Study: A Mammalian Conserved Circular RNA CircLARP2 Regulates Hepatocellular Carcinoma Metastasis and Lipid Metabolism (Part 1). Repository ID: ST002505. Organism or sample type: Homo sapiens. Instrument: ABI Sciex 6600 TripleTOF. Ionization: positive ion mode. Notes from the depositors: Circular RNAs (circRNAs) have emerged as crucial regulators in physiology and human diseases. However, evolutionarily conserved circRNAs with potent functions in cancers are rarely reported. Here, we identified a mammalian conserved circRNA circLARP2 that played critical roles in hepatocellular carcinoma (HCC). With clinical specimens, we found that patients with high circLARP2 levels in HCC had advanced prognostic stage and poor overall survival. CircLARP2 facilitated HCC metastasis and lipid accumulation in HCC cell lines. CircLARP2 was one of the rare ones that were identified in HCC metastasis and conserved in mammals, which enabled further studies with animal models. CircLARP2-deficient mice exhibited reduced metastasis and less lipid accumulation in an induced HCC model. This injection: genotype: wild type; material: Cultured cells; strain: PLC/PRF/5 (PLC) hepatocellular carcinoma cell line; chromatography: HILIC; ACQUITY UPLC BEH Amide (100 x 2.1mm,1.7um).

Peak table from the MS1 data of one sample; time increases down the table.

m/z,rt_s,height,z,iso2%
262.252,756,1.8e6,-,-
1702.301,757,7.8e6,1,61
1017.791,757,6.0e6,1,-
752.636,757,4.4e6,1,-
294.315,757,4.3e6,-,-
393.226,757,2.7e6,-,-
264.268,758,1.5e7,1,-
338.341,758,1.8e6,-,-
1543.249,759,2.1e7,1,50
591.495,759,5.7e6,1,-
1565.230,759,4.2e6,1,-
792.670,759,3.2e6,1,-
862.666,760,9.5e6,1,-
1613.327,760,4.1e6,-,-
1587.308,760,2.5e6,-,-
707.575,760,2.4e6,-,-
600.607,760,2.1e6,-,-
612.607,760,1.3e7,1,-
648.628,760,8.6e6,1,-
551.502,761,6.0e6,1,-
633.628,761,1.9e6,-,-
795.673,762,2.4e7,1,21
706.573,762,6.2e6,-,-
1637.846,762,3.7e6,2,-
586.591,762,3.1e6,-,-
833.159,762,2.8e6,-,-
777.597,762,2.8e6,-,-
203.542,762,2.6e6,-,-
203.547,762,2.0e6,-,-
604.601,762,2.6e7,1,14
928.707,763,2.7e7,1,24
1630.331,763,1.2e7,-,-
968.700,763,4.3e6,-,-
1655.338,764,8.6e6,1,76
1648.339,764,5.3e6,1,67
217.915,764,3.1e6,-,-
226.120,765,3.3e6,-,-
1570.269,765,2.8e6,-,-
1604.311,767,7.9e6,1,-
1631.330,767,7.5e6,-,-
615.569,767,3.4e6,-,-
1574.331,767,1.5e7,1,56
918.692,767,9.2e6,-,-
782.604,767,8.4e6,1,-
1136.801,767,6.8e6,1,-
758.599,767,4.8e6,-,-
1622.324,767,4.4e6,1,-
826.625,767,4.2e6,-,-
341.305,767,4.2e6,-,-
846.623,767,3.9e6,-,-
720.588,767,3.2e6,-,-
920.699,767,2.4e6,-,-
690.565,767,2.2e6,-,-
1229.494,767,2.2e6,-,-
769.656,768,6.8e6,1,-
591.569,768,3.6e6,-,-
577.518,769,2.8e7,1,9
892.677,769,2.2e7,1,18
612.555,769,1.7e7,1,-
313.273,769,1.5e7,1,-
839.632,769,1.4e7,-,-
662.571,769,6.0e6,1,-
750.576,769,5.6e6,1,-
1110.785,769,3.8e6,1,-
1430.185,769,3.4e6,1,-
848.614,769,2.9e6,-,-
872.637,769,2.3e6,-,-
820.151,769,2.2e6,-,-
808.619,769,2.2e6,-,-
629.549,769,2.1e6,-,-
825.619,770,7.8e6,-,-
919.697,770,4.8e6,-,-
1212.032,770,4.0e6,1,-
667.526,770,3.2e6,-,-
799.669,770,2.5e6,-,-
807.142,770,2.1e6,-,-
633.484,770,7.7e6,1,-
764.642,770,2.0e6,-,-
778.570,770,1.8e6,-,-
838.628,771,2.7e7,-,-
638.571,771,2.6e7,1,13
864.643,771,2.1e7,1,-
659.500,771,1.1e7,1,-
994.714,771,1.0e7,1,-
820.656,771,8.6e6,1,-
718.571,771,6.8e6,1,-
1238.047,771,5.3e6,1,-
1163.813,771,4.0e6,1,-
575.501,771,3.4e6,1,-
621.544,771,3.4e6,-,-
1185.794,771,3.2e6,1,-
666.602,771,3.1e6,1,-
693.563,771,2.4e6,-,-
1264.064,772,2.4e6,-,-
661.611,772,1.9e6,-,-
1229.997,773,2.1e6,-,-
870.684,774,1.4e7,1,-
861.681,774,6.0e6,1,-
1148.802,774,5.5e6,1,37
1170.783,774,2.9e6,1,-
644.633,774,2.9e6,-,-
768.586,774,2.7e6,-,-
1130.790,774,1.9e6,1,-
582.581,774,1.8e6,1,-
851.635,775,1.5e7,1,27
890.659,775,1.0e7,1,-
776.592,775,5.7e6,-,-
796.617,775,4.4e6,1,-
1456.200,775,3.5e6,1,57
880.618,775,2.7e6,-,-
784.617,775,2.7e6,-,-
1242.505,775,2.5e6,2,-
810.595,775,2.1e6,-,-
759.606,775,1.9e6,-,-
1239.495,775,1.8e6,-,-
900.684,775,3.2e6,1,-
552.570,775,3.1e6,1,-
897.639,776,2.8e6,1,-
782.565,777,4.4e6,1,-
771.638,777,3.3e6,-,-
1649.348,777,3.2e6,-,-
790.659,777,2.5e6,-,-
777.595,777,2.2e6,-,-
668.654,777,1.9e6,-,-
1122.786,778,2.1e7,1,31
1144.767,778,1.9e7,1,26
618.617,778,8.5e6,1,-
1104.775,778,7.7e6,1,25
903.652,778,4.1e6,1,-
848.653,779,3.0e6,-,-
806.604,779,1.9e6,-,-
1176.794,779,2.1e6,1,-
874.667,780,2.5e7,1,-
788.657,780,1.4e7,-,-
669.542,780,4.2e6,1,-
896.649,780,3.6e6,-,-
1154.812,780,3.1e6,1,26
601.516,780,2.4e6,-,-
748.582,780,2.3e6,1,-
996.730,781,9.8e6,1,21
864.683,781,4.9e6,1,-
1496.955,781,4.0e6,1,-
1387.878,781,3.7e6,1,24
658.552,781,3.6e6,1,-
1646.346,781,3.6e6,-,-
796.581,781,3.2e6,1,-
1262.168,781,3.1e6,1,-
1518.936,781,2.4e6,1,26
766.571,781,2.3e6,1,-
674.604,781,2.1e6,1,-
656.595,781,1.9e6,1,-
677.546,781,1.9e6,1,-
974.748,782,1.1e7,1,17
634.612,782,9.0e6,1,-
584.575,782,7.9e6,1,-
650.643,782,7.4e6,1,13
1236.153,782,3.2e6,1,38
822.596,782,2.0e6,1,-
620.596,783,3.0e7,1,-
1366.898,783,2.5e6,1,-
236.237,783,5.2e6,1,-
664.633,783,1.9e6,-,-
594.581,784,2.4e7,1,9
800.614,784,2.4e7,1,16
848.636,784,2.1e7,1,-
855.738,784,1.8e7,-,-
616.563,784,1.7e7,1,10
829.707,784,4.6e6,-,-
857.746,784,3.8e6,-,-
970.715,784,3.6e6,1,-
804.646,784,3.0e6,-,-
608.597,784,2.4e6,1,-
894.634,784,2.3e6,1,-
466.498,784,2.2e6,-,-
612.607,785,2.6e7,1,-
850.630,785,2.5e7,-,-
1642.337,785,2.3e7,1,63
648.626,785,2.0e7,1,-
633.580,785,1.3e7,1,12
788.614,785,1.2e7,1,-
894.693,785,8.2e6,1,-
745.591,785,7.4e6,-,-
558.560,785,7.2e6,1,-
659.596,785,7.1e6,1,-
948.733,785,7.1e6,1,16
787.605,785,6.2e6,-,-
624.628,785,5.0e6,1,-
824.652,785,4.9e6,1,-
600.607,785,4.8e6,1,-
1620.353,785,4.5e6,1,-
1426.235,785,4.4e6,1,49
758.567,785,4.3e6,1,-
710.616,785,4.1e6,-,-
733.556,785,3.7e6,1,25
1365.893,785,2.9e6,-,-
911.801,785,1.8e6,1,-
709.611,785,5.3e6,-,-
774.599,786,3.0e7,1,-
856.741,786,9.9e6,-,-
282.278,786,4.6e6,-,-
1647.354,786,4.3e6,1,-
854.720,786,3.7e6,-,-
918.692,786,3.2e6,1,-
944.709,786,1.8e6,1,-
744.588,787,1.4e7,-,-
902.698,787,8.2e6,1,16
732.552,787,8.0e6,-,-
691.672,787,4.5e6,1,-
614.617,787,3.4e6,-,-
794.606,787,3.1e6,-,-
1622.349,787,2.6e6,1,-
1594.334,787,2.5e6,1,48
824.614,788,1.4e7,1,-
1616.321,788,1.0e7,1,61
506.471,788,8.6e6,1,-
1478.267,788,7.0e6,1,63
1136.801,788,6.7e6,1,31
633.632,788,4.6e6,1,-
1118.791,788,3.9e6,1,-
1356.907,788,3.5e6,1,40
783.608,788,3.4e6,-,-
520.508,788,2.6e6,-,-
1377.834,788,2.1e6,1,-
956.737,788,2.0e6,1,-
610.591,788,2.0e7,1,-
586.591,788,9.8e6,1,14
623.616,788,5.4e6,-,-
1321.870,788,5.2e6,1,28
1316.208,788,3.8e6,1,-
598.591,788,2.7e6,-,-
463.447,789,2.3e7,1,5
622.611,789,6.9e6,-,-
683.596,789,3.4e6,1,-
280.263,789,3.0e6,-,-
262.252,790,2.1e7,1,-
1452.251,790,7.9e6,1,53
1590.305,790,6.4e6,1,52
690.650,790,4.7e6,-,-
823.626,790,4.4e6,-,-
644.632,790,3.6e6,1,-
968.737,790,3.1e6,1,-
652.623,790,2.6e6,1,-
830.662,791,1.4e7,-,-
1314.199,791,8.6e6,1,-
1288.184,791,8.0e6,1,38
986.749,791,7.1e6,1,-
1008.730,791,5.3e6,1,-
684.568,791,4.4e6,1,16
826.626,791,4.0e6,-,-
366.139,791,2.7e6,-,-
584.575,792,5.5e6,1,-
898.664,792,3.9e6,1,-
620.597,792,2.2e7,1,-
812.668,792,6.8e6,-,-
642.578,793,2.3e7,1,11
801.654,793,1.6e7,-,-
658.552,793,1.9e6,-,-
982.715,795,2.5e7,1,22
960.733,795,2.3e7,1,21
942.723,795,1.3e7,1,20
618.617,796,1.4e7,1,11
1014.740,796,3.0e6,1,31
846.672,796,2.4e7,1,12
1225.825,796,4.4e6,1,32
992.759,796,4.1e6,1,25
669.544,796,4.1e6,1,-
668.653,796,3.5e6,1,-
796.618,796,3.2e6,1,-
675.531,796,3.0e6,1,-
841.716,796,2.4e6,1,18
856.677,797,2.7e7,1,18
822.633,797,1.6e7,-,-
831.665,797,7.1e6,-,-
848.642,797,7.0e6,-,-
770.604,797,5.6e6,1,-
833.709,797,5.2e6,1,16
882.693,797,4.4e6,1,15
1633.340,797,3.7e6,1,57
878.658,797,2.4e6,1,32
385.273,797,2.1e6,1,-
865.653,797,2.1e6,1,38
839.639,798,9.2e6,1,22
764.593,798,4.3e6,1,-
1602.359,800,2.9e6,1,47
885.636,800,2.2e6,1,-
1624.340,800,1.8e6,1,-
850.666,800,1.3e7,1,-
1159.820,800,9.5e6,1,22
832.620,800,6.0e6,1,-
891.653,800,5.0e6,1,16
783.671,800,2.1e6,-,-
872.649,800,1.8e6,1,-
1177.828,801,2.9e7,1,33
1222.886,801,4.9e6,1,-
631.527,801,3.0e6,-,-
1194.856,801,2.9e6,1,-
279.231,802,1.8e6,-,-
1162.816,803,1.1e7,1,27
1215.784,803,4.7e6,1,39
1184.799,804,1.0e7,1,28
798.633,804,5.4e6,1,-
658.648,804,4.5e6,1,-
657.542,804,3.2e6,1,-
1144.806,804,3.0e6,1,26
622.612,805,1.5e7,1,-
778.657,805,6.1e6,1,-
644.594,805,5.6e6,1,-
604.601,805,4.4e6,1,-
652.622,807,2.4e6,1,39
596.596,807,2.1e7,1,9
650.643,807,2.0e7,1,12
264.268,807,1.9e7,1,-
834.676,807,1.5e7,1,12
614.622,807,1.5e7,1,11
812.696,807,1.4e7,-,-
578.586,807,5.3e6,1,10
904.714,807,4.9e6,1,17
924.742,807,4.6e6,1,27
618.578,807,4.2e6,1,-
602.621,807,2.4e6,1,-
655.565,807,2.3e6,-,-
1375.878,807,1.9e6,1,-
861.675,807,1.9e6,-,-
1155.773,807,1.8e6,2,-
878.698,808,2.6e7,1,17
828.679,808,2.4e7,1,10
956.738,808,2.0e7,1,18
1181.859,808,1.9e7,1,28
1174.756,808,1.4e7,1,32
944.708,808,1.2e7,1,-
593.597,808,1.2e7,1,10
794.685,808,1.2e7,1,12
975.752,808,9.4e6,1,10
1153.828,808,7.1e6,1,30
1220.754,808,3.3e6,1,26
901.671,808,2.8e6,1,-
831.699,808,2.7e6,1,-
940.736,808,2.3e6,1,-
1227.773,808,2.2e6,-,-
862.675,808,1.8e6,-,-
615.580,808,1.8e6,-,-
672.592,808,1.8e6,-,-
808.661,811,1.2e7,1,-
824.647,811,1.1e7,1,-
666.638,811,1.1e7,1,-
972.740,811,9.6e6,1,-
677.546,811,5.6e6,1,-
874.664,811,4.7e6,1,-
1226.767,811,2.8e6,-,-
900.680,811,2.8e6,-,-
606.617,811,2.7e6,1,-
1363.875,811,2.2e6,1,31
895.696,811,1.9e6,-,-
786.680,811,4.7e6,-,-
832.239,812,2.7e7,1,69
648.628,812,1.4e7,1,-
688.620,812,9.6e6,1,11
678.649,812,2.8e6,-,-
598.591,813,1.5e7,1,-
918.693,813,1.1e7,1,-
1290.200,813,5.1e6,1,41
672.567,813,5.0e6,1,17
640.622,813,3.3e6,1,-
679.560,813,2.9e6,1,-
860.273,813,2.2e6,1,82
575.501,813,2.2e6,-,-
695.559,813,1.8e6,1,-
844.655,814,2.3e6,-,-
846.682,816,2.0e7,1,34
669.542,816,1.0e7,1,12
806.685,816,8.6e6,1,14
250.252,816,5.8e6,1,-
824.689,816,4.9e6,1,11
732.589,816,3.8e6,1,-
644.632,816,3.8e6,1,-
802.575,816,2.3e6,1,-
685.515,816,1.8e6,1,-
781.590,817,3.9e6,-,-
1375.879,817,2.1e6,-,-
664.586,817,2.0e6,1,-
630.578,818,2.2e7,1,10
608.597,818,1.3e7,1,10
572.576,818,5.6e6,1,-
1000.764,819,1.6e7,1,22
670.609,819,2.1e6,1,-
1022.746,820,1.8e7,1,24
668.654,820,1.4e7,1,10
624.628,820,1.2e7,1,9
830.709,820,1.2e7,1,16
642.617,820,1.0e7,1,-
982.754,820,8.2e6,1,22
658.648,820,8.1e6,1,11
836.636,820,7.8e6,1,31
682.610,820,5.0e6,1,19
600.607,820,4.5e6,1,-
660.628,820,3.4e6,1,11
1213.825,820,2.4e6,1,-
620.596,820,2.4e6,1,-
868.669,820,2.3e6,-,-
1618.338,820,2.0e6,1,64
